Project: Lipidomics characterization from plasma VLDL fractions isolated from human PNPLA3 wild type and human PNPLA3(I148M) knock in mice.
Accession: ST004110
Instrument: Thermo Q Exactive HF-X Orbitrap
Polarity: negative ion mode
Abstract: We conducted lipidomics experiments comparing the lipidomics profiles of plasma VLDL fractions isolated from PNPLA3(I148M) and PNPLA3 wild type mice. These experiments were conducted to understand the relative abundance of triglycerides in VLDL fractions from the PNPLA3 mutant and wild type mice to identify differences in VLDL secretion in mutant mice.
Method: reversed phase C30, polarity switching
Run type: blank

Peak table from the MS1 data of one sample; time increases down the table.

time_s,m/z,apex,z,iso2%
589,472.9110,6.6e4,-,-
590,224.9158,1.5e5,-,-
590,249.0100,1.4e5,-,-
590,349.8740,1.1e5,-,-
590,313.0788,1.0e5,-,-
591,958.0743,1.9e5,1,-
591,956.0762,1.7e5,1,-
591,968.1029,1.6e5,-,-
591,259.9361,1.5e5,-,-
591,966.1052,1.4e5,1,-
591,299.9192,1.2e5,-,-
591,976.1342,1.0e5,-,-
591,371.9016,1.0e5,-,-
591,272.0509,1.0e5,-,-
591,458.8946,8.7e4,-,-
591,390.8221,6.7e4,-,-
592,945.2040,1.5e5,1,-
592,561.8786,7.0e4,-,-
593,230.0415,8.2e4,-,-
594,249.2134,1.6e5,-,-
596,652.8288,9.6e4,-,-
596,348.8825,9.3e4,-,-
596,762.6028,8.4e4,-,-
597,357.0906,8.7e4,-,-
597,624.8593,8.2e4,-,-
598,550.8805,1.1e5,-,-
599,371.8764,8.6e4,-,-
599,301.5252,7.6e4,-,-
599,438.8078,7.0e4,-,-
600,245.9891,1.0e5,-,-
601,262.0753,7.1e4,-,-
601,247.9837,1.5e5,-,-
601,690.9560,8.6e4,-,-
604,262.9896,1.2e5,-,-
604,346.8846,9.7e4,-,-
604,576.8823,6.3e4,-,-
605,248.7755,1.1e5,-,-
605,616.8693,7.2e4,-,-
605,301.5282,6.8e4,-,-
605,243.0605,6.6e4,-,-
607,209.9264,1.2e5,-,-
607,371.9015,9.5e4,-,-
608,224.9167,1.6e5,-,-
608,242.1767,1.1e5,-,-
608,542.8550,6.5e4,-,-
608,640.8098,6.4e4,-,-
610,349.8741,1.1e5,-,-
610,230.0416,8.2e4,-,-
610,642.8069,7.5e4,-,-
610,438.8080,7.3e4,-,-
610,743.5955,6.1e4,-,-
611,814.6019,1.2e5,-,-
611,1666.9566,1.1e5,-,-
611,316.0964,1.0e5,-,-
611,392.8198,8.4e4,-,-
613,208.0726,7.1e4,-,-
614,472.9362,8.3e4,-,-
615,456.8977,8.0e4,-,-
616,249.2199,1.4e5,-,-
616,735.5832,1.3e5,-,-
616,446.9065,9.5e4,-,-
616,331.9733,8.8e4,-,-
617,250.1605,1.2e5,-,-
617,244.1140,8.3e4,-,-
617,383.0799,8.1e4,-,-
618,590.8982,6.5e4,-,-
618,325.1845,1.1e5,-,-
618,272.0509,1.0e5,-,-
619,235.9192,1.0e5,-,-
619,439.8890,7.1e4,-,-
620,681.6159,9.7e4,-,-
620,455.4114,7.4e4,-,-
621,1265.9801,1.0e5,-,-
621,346.8600,9.3e4,-,-
621,1466.9681,6.7e4,-,-
621,508.8930,6.2e4,-,-
622,624.8588,1.1e5,-,-
622,249.4394,7.7e4,-,-
622,550.9458,7.6e4,-,-
623,500.9069,8.1e4,-,-
623,616.8701,7.5e4,-,-
624,439.4159,9.0e4,-,-
624,456.8983,7.3e4,-,-
625,1766.9462,5.9e4,-,-
625,582.9092,8.3e4,-,-
627,466.9449,7.4e4,-,-
628,348.8826,8.7e4,-,-
628,1566.9641,8.5e4,-,-
628,652.8289,8.3e4,-,-
629,769.5725,1.5e5,-,-
629,703.5915,8.6e4,-,-
629,256.9555,7.2e4,-,-
630,253.1447,1.1e5,-,-
630,552.9427,9.0e4,-,-
630,208.0727,7.9e4,-,-
630,225.9083,7.0e4,-,-
630,359.1083,6.1e4,-,-
631,362.9416,9.2e4,-,-
632,249.1176,1.3e5,-,-
632,258.9166,1.0e5,-,-
633,550.9454,1.0e5,-,-
633,262.0753,6.1e4,-,-
634,272.0509,1.1e5,-,-
634,251.0917,9.9e4,-,-
634,453.4318,7.5e4,-,-
634,314.0217,6.3e4,-,-
635,378.9326,8.8e4,-,-
635,299.9191,7.9e4,-,-
636,201.0989,9.7e4,-,-
636,1566.9622,9.0e4,-,-
636,396.8918,6.2e4,-,-
637,762.6034,8.6e4,-,-
637,248.8316,8.5e4,-,-
637,231.0490,8.0e4,-,-
637,212.9107,7.3e4,-,-
637,658.8192,6.6e4,-,-
637,209.1543,6.0e4,-,-
638,259.9361,1.1e5,-,-
639,840.9461,7.6e4,-,-
639,394.8910,7.4e4,-,-
639,371.8765,6.9e4,-,-
640,248.7755,1.5e5,-,-
640,249.1751,9.8e4,-,-
641,1666.9582,1.0e5,-,-
642,236.9295,2.0e5,-,-
642,237.9309,8.4e4,-,-
643,735.5825,9.7e4,-,-
643,624.8592,7.9e4,-,-
644,248.8271,1.1e5,-,-
645,215.8684,1.3e5,-,-
645,262.9898,9.0e4,-,-
645,1265.9831,8.9e4,-,-
645,331.9732,7.9e4,-,-
647,243.0606,6.6e4,-,-
648,235.9332,9.8e4,-,-
648,225.9082,7.7e4,-,-
648,256.9555,7.7e4,-,-
648,652.8287,1.0e5,-,-
649,727.6007,1.4e5,-,-
649,484.9550,9.9e4,-,-
649,466.9448,7.6e4,-,-
649,230.0416,7.6e4,-,-
649,392.8200,6.7e4,-,-
650,455.4113,8.5e4,-,-
650,1766.9461,8.1e4,-,-
650,209.1542,7.0e4,-,-
650,602.8541,6.9e4,-,-
651,224.9146,1.4e5,-,-
651,743.5958,1.1e5,-,-
651,472.9360,1.0e5,-,-
654,838.9483,1.4e5,-,-
654,658.8202,1.1e5,-,-
655,371.9017,1.0e5,-,-
655,1466.9665,8.2e4,-,-
655,208.0726,7.4e4,-,-
655,262.0754,7.3e4,-,-
655,335.8918,6.3e4,-,-
655,453.4319,7.3e4,-,-
656,209.9265,8.4e4,-,-
657,814.6014,1.0e5,-,-
657,728.6044,1.0e5,-,-
657,267.0680,8.6e4,-,-
657,301.5253,7.7e4,-,-
658,247.7951,1.2e5,-,-
658,235.9333,8.7e4,-,-
658,425.4004,7.5e4,-,-
659,756.9458,8.4e4,-,-
660,640.8107,8.9e4,-,-
660,500.9069,8.8e4,-,-
661,224.9130,1.5e5,-,-
661,394.8910,8.2e4,-,-
661,397.3691,7.2e4,-,-
662,247.9837,1.1e5,-,-
662,840.9466,8.5e4,-,-
662,624.8594,8.1e4,-,-
663,249.2131,1.7e5,-,-
663,253.1448,7.5e4,-,-
663,1042.1224,9.3e4,-,-
663,230.0415,8.0e4,-,-
664,1019.2239,1.8e5,1,74
664,1865.9365,1.6e5,-,-
664,1040.1253,1.5e5,-,-
664,1032.0932,1.5e5,-,-
664,1031.0965,1.2e5,-,-
664,943.2041,1.1e5,-,-
664,243.0606,9.7e4,-,-
664,538.9268,8.2e4,-,-
664,458.8948,7.2e4,-,-
664,317.9656,6.3e4,-,-
665,313.0789,1.3e5,-,-
665,239.0595,9.3e4,-,-
665,359.1085,6.0e4,-,-
666,411.3852,7.3e4,-,-
666,456.8982,7.0e4,-,-
666,376.0678,6.3e4,-,-
667,372.1141,7.9e4,-,-
668,249.2200,1.6e5,-,-
668,325.1845,1.3e5,-,-
668,392.8205,6.2e4,-,-
669,249.0148,1.0e5,-,-
669,794.9516,9.6e4,-,-
669,245.9891,8.4e4,-,-
669,256.9555,6.6e4,-,-
670,1265.9816,1.2e5,-,-
670,439.8892,1.1e5,-,-
670,349.8743,6.4e4,-,-
670,770.9618,6.2e4,-,-
670,920.9525,8.6e4,-,-
670,353.9548,7.0e4,-,-
672,394.8912,1.1e5,-,-
672,331.9734,9.3e4,-,-
673,735.5825,9.5e4,-,-
673,514.8943,8.1e4,-,-
674,208.0726,9.9e4,-,-
674,455.4113,7.0e4,-,-
674,253.1449,6.3e4,-,-
675,446.9066,1.0e5,-,-
675,756.9456,8.8e4,-,-
675,267.0680,7.5e4,-,-
676,212.8819,6.9e4,-,-
677,247.7951,9.9e4,-,-
677,727.6018,6.4e4,-,-
678,568.8932,1.1e5,-,-
679,242.1766,1.1e5,-,-
679,582.9094,9.3e4,-,-
679,346.9973,7.6e4,-,-
679,467.4477,7.5e4,-,-
679,230.0416,7.3e4,-,-
680,652.8287,8.5e4,-,-
680,500.9066,7.7e4,-,-
680,301.5243,6.3e4,-,-
680,244.0555,1.4e5,-,-
680,284.9430,1.2e5,-,-
681,506.8727,6.2e4,-,-
683,550.9453,9.2e4,-,-
683,492.8566,6.6e4,-,-
683,658.8197,6.1e4,-,-
683,538.9266,1.1e5,-,-
683,1766.9473,1.1e5,-,-
683,376.0680,9.1e4,-,-
683,458.8945,8.1e4,-,-
683,840.9466,7.6e4,-,-
683,209.1542,6.8e4,-,-
684,224.9101,1.6e5,-,-
684,259.9361,1.4e5,-,-
684,262.9897,1.2e5,-,-
684,540.8579,1.1e5,-,-
684,499.4364,8.7e4,-,-
684,688.9584,7.9e4,-,-
687,247.9837,1.1e5,-,-
688,242.1766,1.3e5,-,-
688,248.9078,1.3e5,-,-
688,237.9309,8.4e4,-,-
688,301.5246,7.5e4,-,-
688,610.8430,6.7e4,-,-
689,511.4741,6.4e4,-,-
689,372.1274,6.3e4,-,-
690,482.9580,9.2e4,-,-
690,624.8594,8.1e4,-,-
690,249.2135,1.4e5,-,-
690,1265.9825,9.4e4,-,-
690,762.6039,8.2e4,-,-
691,453.4318,1.1e5,-,-
692,253.1450,8.0e4,-,-
692,471.9431,6.4e4,-,-
693,232.9322,8.6e4,-,-
693,492.8564,7.5e4,-,-
694,239.0671,7.1e4,-,-
695,225.8970,7.3e4,-,-
695,582.9086,7.1e4,-,-
696,235.9332,8.5e4,-,-
696,411.3852,7.8e4,-,-
696,394.8911,7.5e4,-,-
697,299.9193,6.1e4,-,-
698,397.3690,7.6e4,-,-
698,237.0758,7.1e4,-,-
698,640.8111,5.9e4,-,-
699,527.4669,7.6e4,-,-
700,248.7754,1.3e5,-,-
700,209.9266,7.6e4,-,-
701,249.1749,1.0e5,-,-
701,550.9453,7.5e4,-,-
702,249.2131,1.5e5,-,-
703,212.9107,1.9e5,-,-
703,552.9425,6.9e4,-,-
704,249.1165,1.2e5,-,-
704,439.4162,1.1e5,-,-
704,349.8742,6.4e4,-,-
705,794.9518,1.0e5,-,-
705,330.1118,8.2e4,-,-
705,224.9105,1.6e5,-,-
705,458.8946,9.6e4,-,-
705,762.6037,8.6e4,-,-
705,397.3692,8.3e4,-,-
705,237.9310,6.8e4,-,-
706,282.9430,8.5e4,-,-
706,652.8293,8.3e4,-,-
707,1766.9446,1.2e5,-,-
707,245.9891,1.1e5,-,-
707,920.9511,6.5e4,-,-
709,1566.9645,8.7e4,-,-
709,243.0606,6.2e4,-,-
711,1666.9565,1.2e5,-,-
711,235.9193,1.0e5,-,-
711,500.9069,7.1e4,-,-
711,514.9220,6.1e4,-,-
712,262.9898,1.3e5,-,-
712,658.8191,8.0e4,-,-
713,301.5241,8.4e4,-,-
713,242.1767,1.0e5,-,-
713,235.9332,8.6e4,-,-
713,236.1058,5.9e4,-,-
714,527.4676,7.7e4,-,-
715,640.8109,1.1e5,-,-
715,439.8893,1.1e5,-,-
715,253.1448,6.2e4,-,-
716,353.9547,8.8e4,-,-
716,258.9165,8.4e4,-,-
717,467.4475,1.0e5,-,-
717,482.9579,9.7e4,-,-
718,652.8288,8.0e4,-,-
718,343.1245,7.7e4,-,-
718,230.0415,7.5e4,-,-
718,602.8544,6.8e4,-,-
719,367.1350,6.9e4,-,-
719,582.9095,6.4e4,-,-
720,267.0679,8.9e4,-,-
720,282.9430,6.6e4,-,-
720,249.9635,1.1e5,-,-
720,514.8942,8.1e4,-,-
720,209.1542,6.6e4,-,-
720,658.8194,6.4e4,-,-
721,812.6293,1.6e5,-,-
721,743.5959,7.8e4,-,-
721,642.8083,7.0e4,-,-
721,555.4990,7.0e4,-,-
722,224.9063,1.6e5,-,-
722,352.8544,1.4e5,-,-
722,748.6152,1.1e5,-,-
722,610.8432,1.0e5,-,-
722,688.9585,9.9e4,-,-
723,624.8594,9.7e4,-,-
724,225.8970,1.0e5,-,-
724,1265.9825,1.0e5,-,-
724,232.9321,7.8e4,-,-
724,357.0644,7.6e4,-,-
724,330.1121,6.6e4,-,-
725,249.2197,1.6e5,-,-
725,550.8810,1.0e5,-,-
725,262.0754,1.0e5,-,-
725,727.6017,8.7e4,-,-
726,699.6191,1.1e5,-,-
726,325.1845,1.0e5,-,-
726,353.9548,8.4e4,-,-
726,843.5946,7.5e4,-,-
727,248.9370,2.0e5,-,-
727,446.9068,1.3e5,-,-
727,346.9976,7.0e4,-,-
727,365.8853,6.8e4,-,-
727,311.0479,6.5e4,-,-
728,249.1151,9.4e4,-,-
728,393.9441,6.7e4,-,-
728,484.9552,9.9e4,-,-
728,727.6473,6.0e4,-,-
729,243.0607,7.4e4,-,-
729,415.9247,6.8e4,-,-
730,362.9421,8.0e4,-,-
731,371.9017,1.1e5,-,-
731,514.8942,9.3e4,-,-
731,396.8918,9.1e4,-,-
731,582.8832,8.4e4,-,-
731,642.8078,7.4e4,-,-
731,300.0821,6.0e4,-,-
732,282.9428,6.6e4,-,-
733,248.8293,1.5e5,-,-
733,443.1514,7.1e4,-,-
733,540.9239,7.1e4,-,-
733,222.8785,6.5e4,-,-
733,210.8842,6.2e4,-,-
733,301.5273,6.1e4,-,-
733,700.6235,6.0e4,-,-
734,534.9320,7.8e4,-,-
735,711.6545,1.3e5,-,-
735,349.8745,6.4e4,-,-
736,248.9325,1.2e5,-,-
736,1017.2272,1.0e5,-,-
736,466.9448,8.5e4,-,-
736,722.5891,8.0e4,-,-
736,236.1058,7.9e4,-,-
737,224.9092,1.4e5,-,-
737,239.0596,1.4e5,-,-
737,1015.2265,8.2e4,-,-
737,223.0285,1.8e5,-,-
737,331.9733,1.2e5,-,-
738,536.8644,1.1e5,-,-
738,209.1543,7.6e4,-,-
738,282.9430,7.5e4,-,-
738,1098.2352,7.1e4,-,-
739,249.0097,1.9e5,-,-
739,253.1450,9.1e4,-,-
